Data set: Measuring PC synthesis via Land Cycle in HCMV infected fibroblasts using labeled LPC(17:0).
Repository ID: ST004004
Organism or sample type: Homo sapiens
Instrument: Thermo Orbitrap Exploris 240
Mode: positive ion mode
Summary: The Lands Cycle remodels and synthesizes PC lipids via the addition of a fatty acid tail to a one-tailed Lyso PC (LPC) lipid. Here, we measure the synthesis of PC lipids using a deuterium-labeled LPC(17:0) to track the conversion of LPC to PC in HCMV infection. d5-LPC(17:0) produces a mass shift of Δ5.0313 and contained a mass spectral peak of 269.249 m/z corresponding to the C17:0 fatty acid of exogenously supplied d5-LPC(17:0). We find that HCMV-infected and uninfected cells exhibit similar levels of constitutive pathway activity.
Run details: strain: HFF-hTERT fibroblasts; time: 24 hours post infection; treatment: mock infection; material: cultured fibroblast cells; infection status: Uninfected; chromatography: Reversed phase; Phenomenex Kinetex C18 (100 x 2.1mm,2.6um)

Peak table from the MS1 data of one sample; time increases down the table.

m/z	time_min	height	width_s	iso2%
820.524	7.22	2.4e5	9	-
485.273	7.22	2.1e5	7	-
826.594	7.22	2.0e5	5	-
625.519	7.22	2.0e5	9	-
528.411	7.22	1.7e5	11	-
1266.848	7.22	1.6e5	3	-
719.606	7.23	6.1e5	9	-
908.636	7.23	4.0e5	6	-
900.667	7.23	4.0e5	6	-
865.527	7.23	3.5e5	8	-
856.504	7.23	3.2e5	16	-
502.352	7.23	2.8e5	9	-
828.514	7.23	2.6e5	6	-
930.618	7.23	2.4e5	4	-
299.061	7.23	2.3e5	5	-
1556.088	7.23	2.2e5	3	-
889.527	7.23	2.0e5	12	-
728.603	7.25	4.5e5	5	-
891.678	7.25	3.4e5	10	-
1603.095	7.25	2.3e5	5	-
698.511	7.25	2.2e5	5	-
714.542	7.26	5.8e5	10	-
1251.830	7.26	5.6e5	2	-
736.526	7.26	4.3e5	10	-
750.584	7.26	3.9e5	5	-
832.239	7.26	2.3e5	20	-
696.493	7.26	2.2e5	7	-
1273.813	7.26	2.2e5	4	-
674.511	7.28	5.3e5	7	-
854.565	7.28	4.9e5	14	-
906.618	7.28	4.8e5	6	-
498.392	7.28	4.8e5	5	-
802.535	7.28	3.6e5	5	-
750.544	7.28	2.4e5	3	-
751.546	7.28	2.0e5	6	-
419.243	7.28	1.2e5	7	-
630.557	7.29	3.7e5	7	-
863.558	7.29	3.3e5	7	-
849.540	7.29	3.3e5	13	-
838.508	7.29	2.3e5	11	-
